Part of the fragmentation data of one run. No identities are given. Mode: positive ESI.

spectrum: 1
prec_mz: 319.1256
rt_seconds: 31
mz: [84.0495,86.0669,110.0450,120.0423,121.0399,143.0960,144.0448,144.0774,148.0383,157.1149,169.0382,171.0932,171.1299,172.1311,173.0750,173.1085,178.0668,180.0511,180.0882,185.1472,197.1162,199.1307,201.0578,201.1045,203.0908,205.0660,213.1468,219.1170,272.1362,279.1244,298.0884,300.1708,301.1217,317.1058,317.1613,319.1252]
rel_int: [1.94,7.92,2.46,1.53,1.85,4.43,1.85,4.67,4.02,1.64,1.53,3.20,3.93,1.79,3.99,12.24,1.53,1.97,2.70,2.52,1.82,5.22,6.54,3.14,2.29,2.79,1.82,3.29,1.73,1.73,1.58,1.70,3.67,3.99,2.64,100.00]

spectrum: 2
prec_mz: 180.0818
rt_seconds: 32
mz: [81.0400,88.0087,91.0221,95.9398,103.0246,107.0223,116.0331,118.0395,119.0462,130.0639,131.0236,132.0801,133.0642,134.0720,135.0742,136.0506,137.0404,138.0271,145.0646,162.0726,164.9751,165.0364,180.0828]
rel_int: [2.08,1.14,1.21,1.10,1.48,2.38,1.05,6.81,7.98,1.70,1.32,1.39,1.10,100.00,10.86,1.28,1.10,1.26,1.03,2.13,1.77,1.03,73.88]

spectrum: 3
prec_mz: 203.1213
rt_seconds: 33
mz: [86.0316,86.0659,110.9488,114.0421,120.0529,129.0774,130.9763,132.0780,133.0797,134.0203,135.0330,136.0597,138.0668,153.0049,156.0493,156.1216,157.0238,157.1122,158.1099,162.0740,167.9924,168.0061,174.1093,175.0759,175.0990,183.0827,183.9793,185.0292,185.0583,185.1107,186.0587,186.1078,186.1272,191.8466,193.0780,203.1213]
rel_int: [1.66,46.02,1.55,1.51,1.62,2.16,2.30,96.63,3.92,3.09,1.55,1.80,2.20,1.66,2.23,1.73,1.55,39.92,4.43,3.20,2.02,1.87,2.84,1.91,1.55,2.63,1.62,3.02,1.51,2.12,3.02,2.16,1.91,1.80,1.87,100.00]

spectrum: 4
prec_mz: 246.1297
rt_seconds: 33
mz: [84.0519,86.0309,86.0660,87.0248,97.9969,100.0476,101.0313,102.0252,109.9973,114.0421,118.0602,124.0154,128.0454,129.0742,132.0771,141.0793,145.0739,155.0971,159.0522,166.0648,172.9833,176.0701,183.0562,187.0907,200.1192,212.0733,213.0821,214.0331,216.0828,227.0792,228.1191,229.0998,230.0780,231.0854,236.9969,246.1321]
rel_int: [3.45,2.50,3.65,2.14,3.05,36.56,13.33,2.90,5.32,4.76,16.38,3.09,2.26,2.78,3.01,9.08,7.45,3.37,3.25,4.21,2.26,5.08,3.13,10.99,5.83,9.44,5.23,1.90,2.30,2.06,4.24,12.34,2.14,2.50,2.10,100.00]

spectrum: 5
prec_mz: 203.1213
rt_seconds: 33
mz: [77.0107,86.0657,114.0663,126.0667,129.0758,132.0410,132.0778,133.0836,138.0695,140.0840,142.0626,146.0735,152.0103,156.0164,156.0587,157.0565,157.1126,158.0758,158.1155,165.9855,166.0240,166.0643,167.9933,168.0207,175.0980,181.0357,185.0466,185.1042,186.0746,194.0834,203.1217]
rel_int: [1.10,42.19,1.23,1.08,1.38,1.30,100.00,5.05,1.93,1.36,1.10,1.06,1.06,1.06,1.06,1.45,41.06,1.54,6.62,1.21,1.14,1.38,1.03,1.36,1.74,1.12,1.06,3.19,2.04,1.21,70.21]

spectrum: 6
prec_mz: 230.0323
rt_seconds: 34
mz: [83.0163,84.0512,99.9940,100.0519,104.9714,114.0400,114.9978,125.0205,126.0302,130.0595,140.0477,141.0506,146.0034,150.0344,156.0260,166.0095,166.0685,166.9945,170.9816,184.0226,184.1231,185.0254,185.0719,186.0681,199.0600,202.0401,207.0035,211.0361,211.1232,212.0182,212.0420,213.0224,214.0656,220.0163,227.0736,230.0327]
rel_int: [2.41,5.61,4.86,2.08,3.24,5.61,4.07,2.49,18.04,2.33,4.70,3.66,2.74,3.49,3.70,3.03,2.24,2.91,4.99,41.72,2.45,4.70,2.62,3.12,2.45,2.78,2.20,2.29,2.33,2.95,2.20,2.95,2.99,3.49,2.37,100.00]

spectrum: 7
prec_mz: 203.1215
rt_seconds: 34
mz: [84.0507,86.0661,87.0706,97.9963,101.0303,114.0655,132.0781,133.0793,156.1154,157.1119,158.1121,160.0741,162.0781,167.0105,168.0190,185.1084,186.0730,203.1218]
rel_int: [1.09,27.91,2.51,1.18,1.39,1.43,100.00,3.90,2.03,37.92,2.91,1.48,1.59,1.18,1.07,6.34,1.88,86.13]

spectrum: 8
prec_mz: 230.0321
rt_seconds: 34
mz: [84.0523,86.9600,99.9938,114.9948,121.9803,123.0054,124.0502,125.0611,126.0301,128.0452,129.0775,130.0065,130.0611,138.0169,140.0464,146.0041,147.0882,156.0257,157.0101,160.0054,164.0137,166.0094,168.0334,169.9992,184.0235,185.0254,185.0718,186.0400,188.1018,193.0932,194.0647,198.0594,199.0699,202.0337,212.1216,230.0332]
rel_int: [3.23,2.26,2.79,6.29,1.38,1.38,2.62,1.91,16.87,2.20,7.32,2.38,2.32,1.47,3.70,2.41,1.97,9.11,2.50,1.38,1.70,2.20,1.59,1.94,38.92,2.47,6.52,2.35,1.35,1.41,2.53,2.64,1.32,2.59,1.35,100.00]

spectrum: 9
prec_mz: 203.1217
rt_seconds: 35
mz: [81.0020,84.0504,86.0664,87.9252,99.0181,107.0197,108.0189,110.0700,112.0496,114.0680,120.0528,124.0508,125.0325,129.0745,132.0777,133.0814,138.0294,138.0651,139.0516,139.0757,142.0630,145.0149,145.9062,146.0748,157.1124,160.0740,162.0590,167.0715,176.0370,184.0679,184.0994,185.1108,186.1068,189.0715,192.0349,203.1223]
rel_int: [1.35,1.64,49.29,1.31,1.60,1.45,1.67,1.31,1.31,1.53,2.51,3.09,1.49,1.67,100.00,8.22,2.44,1.35,1.60,1.56,1.56,1.42,1.60,1.53,36.84,1.42,1.67,1.71,1.75,1.67,1.35,7.39,1.67,1.35,1.78,79.98]

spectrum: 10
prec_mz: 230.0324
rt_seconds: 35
mz: [82.9825,88.0191,114.9945,124.0490,125.0211,126.0295,127.9911,129.0764,130.0625,135.0188,138.9883,140.0480,141.0529,147.0892,148.8488,150.0327,156.0257,166.0112,166.9959,168.0274,175.9818,184.0236,185.0175,185.0733,187.0202,187.1248,189.0367,198.0515,199.0461,200.0610,202.0330,211.0376,212.0361,213.1368,214.1377,230.0335]
rel_int: [1.72,1.51,8.06,1.88,2.09,11.83,1.97,2.80,2.61,1.35,1.35,9.28,2.61,1.88,1.48,3.01,5.62,1.35,2.00,2.64,1.35,45.87,1.51,2.00,1.51,1.41,1.72,2.15,1.38,1.48,2.89,1.94,2.98,1.69,1.45,100.00]

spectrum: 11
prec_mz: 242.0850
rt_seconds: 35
mz: [86.0667,87.0167,116.0464,121.0420,125.0355,126.0303,127.0205,128.0455,129.0779,130.0650,136.0504,137.0353,139.0383,139.0598,150.0690,153.0310,161.0069,167.0088,174.0619,178.0753,180.0806,190.0354,193.0644,196.0862,196.1109,197.1099,198.0007,198.0555,200.0136,201.0723,206.0316,209.0803,224.0700,225.0723,226.0841,242.0859]
rel_int: [2.77,1.30,3.31,1.38,1.17,1.90,1.63,1.68,1.93,1.33,1.33,1.98,1.38,1.85,1.76,2.66,2.17,1.19,1.44,1.76,1.47,1.17,1.44,1.76,2.06,5.10,2.09,2.47,1.41,1.22,1.41,1.36,6.00,1.82,1.25,100.00]

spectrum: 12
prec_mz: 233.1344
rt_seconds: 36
mz: [75.0302,86.0660,96.0931,98.0420,101.0419,127.0107,127.0296,129.0272,132.0009,132.0778,133.0630,133.0793,136.0495,137.0373,140.0093,140.0532,146.0043,152.0887,158.0727,161.0374,169.1167,170.0448,186.0187,187.0688,187.1260,188.0600,188.1238,189.1101,192.0154,193.0269,204.1193,215.1244,216.0798,216.1235,224.0962,233.1343]
rel_int: [2.81,12.47,2.12,1.82,1.69,2.64,1.90,1.95,2.21,42.77,1.82,1.69,1.82,1.73,3.51,2.12,27.00,2.90,1.69,1.69,4.68,1.99,3.64,2.47,44.24,3.12,2.94,1.86,26.44,2.51,1.99,10.74,1.73,4.59,2.08,100.00]

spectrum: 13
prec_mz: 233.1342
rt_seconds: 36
mz: [84.0158,84.0514,86.0663,88.0101,101.0416,110.0431,115.0141,125.0276,126.0402,126.0677,126.1064,130.0617,132.0775,133.0613,146.0050,164.9630,166.0155,168.0089,169.1129,170.1001,186.0217,187.1261,188.1266,190.0900,192.0157,193.0933,204.0764,213.0844,214.0481,214.1227,215.1224,216.0510,216.1233,217.0490,222.0304,233.1333]
rel_int: [2.19,2.26,8.86,2.91,4.07,3.05,1.81,1.57,1.64,2.91,1.71,2.50,28.88,2.09,13.11,2.19,1.85,1.64,1.92,2.70,5.51,30.98,2.22,1.47,22.75,2.22,2.43,1.51,1.51,1.85,15.06,2.33,3.77,1.54,1.71,100.00]

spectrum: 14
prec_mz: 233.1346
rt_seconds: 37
mz: [75.0339,84.0144,84.0512,86.0664,87.0692,99.9912,110.9515,112.0245,112.0434,118.0592,126.0365,132.0776,143.0993,146.0042,155.0455,156.0591,169.1127,170.1332,171.0461,174.0010,174.0931,176.9828,179.0474,186.0244,187.0927,187.1254,188.0556,192.0150,193.0243,199.0339,214.0513,215.0796,215.1222,216.0576,216.1444,233.1341]
rel_int: [2.18,3.11,1.61,9.82,1.32,2.92,1.54,1.48,1.41,1.48,1.38,35.47,1.77,19.84,1.93,2.05,6.64,1.35,1.57,1.89,1.96,1.38,1.44,1.61,1.41,34.67,2.86,21.34,1.38,1.38,2.25,1.35,22.24,1.83,1.48,100.00]

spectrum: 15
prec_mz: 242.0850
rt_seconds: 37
mz: [81.0208,84.0110,85.0532,86.0653,90.0253,108.0188,112.0093,121.0517,127.9953,130.0601,132.0725,145.9938,147.0837,161.0778,179.0482,180.0839,181.0027,181.1157,183.0907,184.0931,196.0935,197.1104,198.0611,200.0956,202.0397,209.0311,220.0028,220.1142,223.0874,224.0746,225.0752,225.1043,226.0551,233.0529,240.0760,242.0850]
rel_int: [1.62,1.98,1.51,2.74,1.84,2.02,1.98,1.66,1.69,2.09,2.45,1.51,1.69,1.98,2.56,6.41,1.55,2.85,3.31,1.69,1.59,2.41,2.34,1.59,1.77,1.73,1.80,2.77,2.34,11.28,2.13,4.40,2.45,1.73,1.59,100.00]

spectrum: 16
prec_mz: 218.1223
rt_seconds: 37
mz: [83.0175,86.0657,90.0256,98.0679,101.0321,102.0366,103.0480,110.0471,116.0052,118.0603,124.0481,126.0664,127.0720,131.0451,132.0769,136.0504,142.0627,144.0794,153.0339,153.0711,172.0216,172.0551,173.1068,174.0704,176.9874,177.0443,184.0776,189.0666,190.0668,193.0233,194.0148,199.0472,200.0801,201.0995,202.0888,218.1226]
rel_int: [2.85,7.81,19.08,2.20,6.87,1.81,1.98,2.46,2.14,8.42,3.66,19.69,4.05,2.07,12.43,1.68,3.53,19.24,1.75,2.46,1.65,2.95,13.21,3.66,2.20,1.91,10.00,1.78,2.56,2.01,2.43,1.78,2.33,3.11,14.73,100.00]

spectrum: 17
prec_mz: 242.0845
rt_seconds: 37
mz: [83.0318,86.0675,86.9949,95.0225,111.0180,123.0507,124.0494,125.0482,130.0642,133.0540,136.0454,142.0208,151.0587,152.0495,159.0336,169.0835,172.0193,178.0332,180.0833,194.0088,196.0857,197.0470,198.0927,205.0813,210.1035,211.0238,213.0264,213.1054,223.0933,224.0755,226.0522,226.0773,226.1056,226.2054,229.0316,242.0855]
rel_int: [3.45,3.61,2.44,2.18,2.44,2.13,2.18,2.18,2.18,2.23,2.07,2.23,2.39,4.25,2.82,2.60,2.44,5.05,5.47,2.76,2.60,2.71,3.29,2.92,2.28,2.39,2.71,3.99,5.90,18.43,3.56,2.50,2.13,2.13,2.50,100.00]

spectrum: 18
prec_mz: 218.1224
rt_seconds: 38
mz: [83.0169,84.9977,86.0643,90.0261,95.0193,101.0330,104.0335,118.0599,123.0531,124.0490,126.0663,127.0659,132.0778,135.0284,142.0638,144.0786,154.0630,154.9926,160.0519,172.0780,172.1139,173.0631,173.1079,174.0713,177.0363,182.0943,183.0483,184.0782,188.0503,188.9901,190.0876,200.0631,201.1038,202.0910,209.0938,218.1223]
rel_int: [2.28,2.40,1.44,7.64,1.32,2.37,1.32,5.72,1.58,3.24,24.71,3.92,3.52,1.24,2.20,24.66,4.59,1.72,1.32,1.66,1.75,2.03,3.52,1.30,2.37,1.97,1.30,2.85,1.61,1.89,3.07,2.28,2.79,4.96,1.80,100.00]

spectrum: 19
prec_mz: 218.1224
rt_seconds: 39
mz: [86.0634,90.0246,97.9746,98.0708,101.0321,112.0911,114.0416,116.0061,118.0593,126.0668,127.0668,130.0269,137.0452,144.0793,145.0913,154.0649,158.0642,159.0498,171.0453,172.0514,172.0753,173.1059,174.0776,183.0598,186.0835,188.0497,188.0849,189.0560,190.0688,194.0672,199.0393,200.0765,201.1062,202.0755,211.0927,218.1226]
rel_int: [1.66,1.94,1.30,2.59,2.82,1.30,1.80,2.17,6.65,29.44,1.92,1.32,1.61,22.71,1.49,5.04,1.32,2.90,1.32,1.66,2.59,2.71,4.59,1.49,1.38,2.11,2.40,1.77,2.34,1.44,2.25,1.35,2.45,2.34,1.61,100.00]

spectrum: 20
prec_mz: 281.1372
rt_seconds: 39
mz: [84.0498,119.0253,120.0571,121.0659,123.0193,129.0444,135.0666,136.0518,137.0532,139.1032,145.0509,152.0403,163.0695,165.0331,166.0633,176.0625,177.0741,178.0658,182.0634,182.0999,194.0985,201.0473,216.1273,234.0758,235.1439,237.0727,240.0794,248.0813,258.1151,260.0560,263.0904,264.1067,265.1089,265.1313,279.1224,281.1361]
rel_int: [3.66,15.75,21.15,8.70,7.75,7.92,9.92,100.00,4.87,4.00,5.31,5.83,4.26,11.14,6.09,5.05,4.44,5.22,22.63,13.15,5.14,4.00,3.83,4.35,4.61,4.44,3.83,4.44,4.26,4.18,4.53,5.40,4.35,6.96,5.40,62.50]

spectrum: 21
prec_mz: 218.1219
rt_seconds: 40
mz: [84.0508,88.9228,90.0253,98.0722,99.0161,100.9963,101.0323,111.0187,116.0387,118.0586,120.0549,126.0663,126.9582,127.0165,127.0716,129.0451,130.0357,136.0147,138.0371,144.0786,152.0310,153.0679,154.0640,155.0949,171.0658,173.0627,175.9736,176.9862,187.0859,188.0868,190.0933,190.8888,195.0238,197.0967,199.0397,218.1219]
rel_int: [4.18,1.74,3.43,2.96,1.83,2.21,15.97,2.21,1.74,2.87,1.74,26.64,2.11,3.34,3.10,1.97,2.11,2.44,2.77,43.92,2.44,2.02,7.70,2.30,1.83,3.29,2.21,3.52,1.93,2.40,3.29,3.57,2.26,2.16,2.72,100.00]

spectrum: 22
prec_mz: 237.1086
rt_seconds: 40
mz: [84.0470,93.0290,93.0426,103.0279,115.0259,117.0346,118.0449,120.0550,121.0578,123.9885,125.0497,129.0755,136.0748,137.0479,139.0641,149.0181,159.0696,164.0498,173.0871,174.0323,174.1124,175.0151,177.0363,180.0744,184.0892,192.0462,192.0831,193.0481,194.0179,208.1245,219.0640,220.0773,220.1049,227.0984,229.0607,237.1080]
rel_int: [4.06,2.39,2.95,2.72,2.56,3.84,2.67,100.00,10.68,2.45,2.61,2.39,3.11,3.28,3.06,2.39,2.67,13.67,2.39,4.45,2.56,2.67,4.39,3.06,2.39,54.10,5.11,5.95,2.84,3.00,3.34,3.61,2.50,2.45,2.50,20.74]

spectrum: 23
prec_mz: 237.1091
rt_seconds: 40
mz: [82.0092,84.0484,85.0360,86.0662,90.0229,93.0417,109.0398,115.0235,120.0552,121.0580,129.0815,133.0580,137.0848,139.0540,146.0451,148.0977,162.0289,162.0673,164.0522,174.0805,175.0179,177.0612,183.1050,185.0108,192.0466,193.0531,193.0864,197.1071,203.0552,215.0255,215.0489,219.0966,220.1290,225.9442,227.0825,237.1061]
rel_int: [2.52,4.03,2.64,6.42,3.02,3.46,2.46,2.46,100.00,13.85,3.15,4.16,4.16,3.90,5.42,3.27,3.59,2.64,11.27,2.71,2.46,2.52,2.58,2.46,32.42,3.65,3.78,3.15,3.34,2.83,3.40,4.79,5.67,3.15,5.92,35.77]

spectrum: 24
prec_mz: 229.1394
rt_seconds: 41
mz: [84.0510,86.0684,88.9172,95.0322,103.0275,105.0411,112.0833,116.0072,119.0608,123.0612,128.0418,129.0424,129.0774,132.0826,133.0089,137.0363,149.9999,159.0803,164.0450,164.0887,172.0054,173.0390,174.0785,175.0563,181.0907,182.0968,183.1263,184.0166,184.1008,186.9394,193.1029,210.0978,211.0491,212.1151,220.0554,229.1390]
rel_int: [3.03,1.83,1.63,2.18,1.55,1.91,1.63,1.91,7.86,2.53,1.63,2.80,3.38,2.80,8.40,1.79,1.55,1.67,2.68,5.13,1.87,2.02,2.60,3.42,2.29,14.20,2.33,2.53,2.26,1.75,1.87,5.95,3.19,2.45,1.67,100.00]

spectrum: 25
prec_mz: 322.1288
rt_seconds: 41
mz: [110.0442,134.0362,146.0397,156.0562,160.0620,161.0497,180.0871,181.0867,205.0815,208.0935,215.0916,216.0950,220.0933,221.0292,226.0805,228.0949,231.0440,232.0921,233.0925,244.0919,246.1083,248.0897,255.0974,258.1142,262.1046,263.0750,263.1066,276.1253,279.0822,286.1125,287.1143,304.1240,305.1324,320.1133,320.1342,322.1288]
rel_int: [7.95,10.37,8.10,8.67,6.82,9.38,11.22,7.53,10.80,6.82,11.08,7.95,8.81,7.39,11.79,10.51,12.36,23.16,6.82,32.67,9.94,7.24,7.39,17.61,91.60,8.24,18.75,7.67,6.82,8.10,15.34,13.49,10.65,9.38,13.49,100.00]

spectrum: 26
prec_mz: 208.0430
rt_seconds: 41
mz: [108.0532,116.0238,144.0212,145.0256,148.0170,162.0336,163.0373,190.0314,191.0349,208.0439]
rel_int: [1.34,1.62,16.49,1.89,2.58,100.00,9.00,25.56,1.55,25.34]

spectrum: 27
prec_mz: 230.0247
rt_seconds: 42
mz: [84.0492,85.0519,122.0329,124.0552,124.9649,126.0693,128.0466,128.9240,129.0779,133.0801,136.8954,141.0874,141.9302,147.0926,166.0735,167.0118,167.0488,168.0013,169.0280,175.0561,180.0868,182.0934,183.1300,185.0829,186.9511,187.0653,195.1336,201.1410,207.0281,211.1253,213.1053,217.9968,228.1453,230.0271]
rel_int: [4.07,1.44,1.33,1.80,1.51,1.77,1.41,1.41,4.11,1.59,1.66,1.41,1.41,2.38,1.59,1.84,1.87,1.37,1.87,1.33,1.37,1.44,4.58,1.51,1.51,1.37,1.44,1.59,2.02,1.44,2.49,1.62,1.84,100.00]

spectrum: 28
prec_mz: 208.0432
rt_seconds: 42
mz: [134.0355,144.0213,145.0259,148.0160,162.0338,163.0374,190.0316,191.0323,208.0433]
rel_int: [1.42,12.28,1.64,3.05,100.00,6.74,24.28,1.13,23.30]

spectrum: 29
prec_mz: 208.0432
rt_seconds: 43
mz: [116.0233,144.0213,145.0249,148.0161,162.0337,163.0371,190.0313,191.0348,208.0430]
rel_int: [1.51,13.26,1.43,2.85,100.00,8.51,24.52,1.91,22.45]

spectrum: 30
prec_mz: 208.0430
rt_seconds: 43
mz: [116.0221,144.0210,145.0247,148.0174,162.0336,163.0375,190.0311,191.0351,208.0435]
rel_int: [1.19,13.04,1.01,2.53,100.00,8.29,25.32,1.80,20.36]

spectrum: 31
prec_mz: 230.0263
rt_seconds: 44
mz: [84.0516,85.0351,86.0664,100.0491,101.0282,109.0036,113.0330,117.0322,123.0197,124.0478,127.0731,129.0805,136.0617,140.0313,148.0599,158.0704,167.0456,168.1199,170.0623,175.0992,182.0456,183.0189,190.0686,197.0781,200.0543,201.0493,206.9987,207.1147,207.9838,209.0650,210.0274,211.0873,215.0816,218.0022,222.0682,230.0271]
rel_int: [1.62,1.28,3.82,1.02,1.58,1.02,2.33,0.83,1.02,1.00,1.00,1.49,1.47,0.85,1.58,0.92,0.79,1.28,0.96,0.92,0.83,1.05,0.96,0.85,4.01,0.85,1.02,1.34,0.83,0.85,1.13,0.77,1.88,0.85,0.98,100.00]

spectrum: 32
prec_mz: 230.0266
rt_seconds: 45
mz: [84.0523,86.0665,100.0473,101.0337,110.0361,113.0328,118.0621,123.0550,129.0779,130.0634,131.0800,138.0152,143.0421,157.0683,158.0377,170.0452,175.0949,180.0196,183.1011,185.1534,186.0220,193.8883,200.0492,201.0585,211.1095,212.0779,214.0706,215.0774,216.0795,230.0269]
rel_int: [0.73,15.04,0.68,0.97,0.67,0.59,2.01,0.94,0.61,0.76,0.81,0.78,0.61,0.64,0.79,0.72,1.43,0.84,0.59,0.94,1.00,0.64,1.37,0.64,1.37,0.85,0.99,4.35,1.96,100.00]

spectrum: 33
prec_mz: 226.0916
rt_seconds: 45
mz: [83.0177,84.0143,96.0548,100.0479,101.0292,107.0329,111.0295,116.0440,125.0476,126.0291,127.0441,128.0173,132.0412,139.0634,140.0455,144.0181,145.0048,149.0357,162.0318,163.0388,164.0600,164.0927,167.0562,180.0467,181.0731,183.0290,189.0820,199.9837,204.1160,207.0965,208.0952,210.1011,215.9665,217.9993,222.7695,226.0915]
rel_int: [6.70,6.24,2.20,1.93,4.45,1.93,2.20,3.21,5.79,31.64,2.29,2.25,2.20,1.93,2.89,4.64,1.93,1.97,15.38,2.53,3.31,2.25,2.11,2.53,2.89,1.93,4.73,11.11,2.80,19.97,4.09,2.85,2.07,2.80,2.11,100.00]

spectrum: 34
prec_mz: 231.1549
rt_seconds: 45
mz: [86.0662,87.0703,97.0367,109.0443,112.0469,113.0352,118.0603,118.9200,126.0002,132.0579,141.0544,143.0959,145.9912,157.0690,158.8997,162.0333,162.0894,170.0936,171.0122,172.0604,185.1445,185.9938,186.1322,188.0521,194.0257,199.0347,200.0535,201.0537,208.0279,211.0459,212.0460,214.9816,215.0788,216.0717,222.0874,231.1539]
rel_int: [100.00,7.04,1.57,2.01,1.73,1.42,11.09,1.46,1.73,1.61,1.93,1.53,1.77,1.85,1.57,2.01,1.49,1.77,1.93,1.53,5.58,2.05,5.78,3.50,1.85,1.61,5.70,1.57,1.69,1.93,1.73,1.73,30.63,2.95,1.65,50.91]

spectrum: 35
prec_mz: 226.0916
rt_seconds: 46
mz: [82.0337,97.0481,98.0318,101.0311,110.0450,122.0719,126.0300,127.0332,132.0402,139.9867,144.0205,145.0778,150.0284,152.0504,155.0402,159.0198,161.0381,161.0974,162.0340,163.0173,163.0560,164.0966,189.0842,192.0864,196.0408,197.1216,199.9810,202.0012,207.0461,207.0931,208.0820,208.1000,209.0797,210.1068,218.0009,226.0916]
rel_int: [2.41,1.25,1.22,10.88,1.19,1.19,20.41,1.68,1.38,1.31,2.47,1.19,1.56,3.49,1.22,1.19,1.28,1.28,6.82,1.28,1.19,1.96,2.75,1.44,1.53,1.22,2.26,1.41,1.77,7.67,3.33,2.32,3.30,3.36,1.56,100.00]

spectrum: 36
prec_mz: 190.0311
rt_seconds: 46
mz: [100.9762,102.0278,109.9873,110.0424,111.0188,116.0213,116.9055,120.0398,122.9219,129.0783,134.0302,136.9633,140.0567,143.9736,144.0218,148.0186,148.0567,148.9561,148.9968,152.9962,153.0331,153.0816,156.0155,157.0723,162.0338,163.0351,167.9579,171.0106,172.0368,172.1208,172.9385,172.9868,173.0851,176.0936,179.0138,190.0321]
rel_int: [3.85,2.96,2.96,3.70,2.67,1.93,2.74,3.85,3.11,3.19,2.74,2.30,2.74,2.52,24.67,6.74,2.52,2.37,3.63,3.26,3.19,2.44,2.89,2.07,100.00,5.78,2.22,5.63,2.30,2.37,3.70,2.00,2.96,4.22,3.26,5.04]

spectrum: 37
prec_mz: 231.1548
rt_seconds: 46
mz: [84.0501,86.0660,87.0677,98.0298,101.0326,116.0389,118.0622,122.9827,126.0465,129.0686,139.0505,152.0295,160.0627,166.0155,166.0993,175.1057,179.0072,182.0378,183.0907,184.1159,185.1479,186.1320,195.0465,200.0533,201.0563,214.1277,214.9817,215.0769,220.1125,229.1509,231.1553]
rel_int: [1.52,100.00,6.05,1.04,1.20,1.27,5.05,1.59,1.99,1.02,2.02,1.13,1.13,1.59,1.56,1.47,1.25,1.31,2.29,3.88,3.56,1.97,1.97,3.67,1.56,1.16,3.26,8.77,1.41,1.11,47.07]

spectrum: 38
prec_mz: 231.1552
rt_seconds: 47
mz: [86.0665,87.0708,100.0476,118.0604,166.0127,166.1031,172.0594,184.0230,184.1123,185.1473,195.0500,200.0537,215.0774,216.0778,217.0811,231.1541]
rel_int: [100.00,4.29,1.02,4.35,1.13,3.05,1.22,1.19,5.33,2.57,1.05,1.88,10.11,1.55,1.34,34.64]

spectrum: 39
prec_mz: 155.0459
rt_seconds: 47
mz: [83.0207,91.0216,97.9608,100.0492,113.9334,124.0069,127.9918,131.0101,131.9481,132.0114,136.0097,136.9933,138.9806,143.0202,155.0469]
rel_int: [4.04,3.93,3.37,3.93,3.26,5.51,4.27,2.36,7.42,9.22,6.85,5.06,2.47,4.38,100.00]

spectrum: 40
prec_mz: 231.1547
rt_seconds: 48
mz: [86.0660,87.0707,118.0604,130.0587,166.1030,167.1016,172.0558,184.1142,185.1177,185.1479,186.1349,194.0998,200.0511,212.1092,214.0704,214.9882,215.0765,231.1543]
rel_int: [100.00,3.68,2.33,1.22,9.23,1.33,1.12,15.91,3.49,3.00,1.26,2.93,1.48,1.14,1.05,1.22,9.51,40.28]

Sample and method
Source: Homo sapiens
Mass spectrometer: maXis
Material: feces on swab
Treatment: storage in 95% ethanol
Title: 20200205 FecalKit LCMS Evaluation
Repository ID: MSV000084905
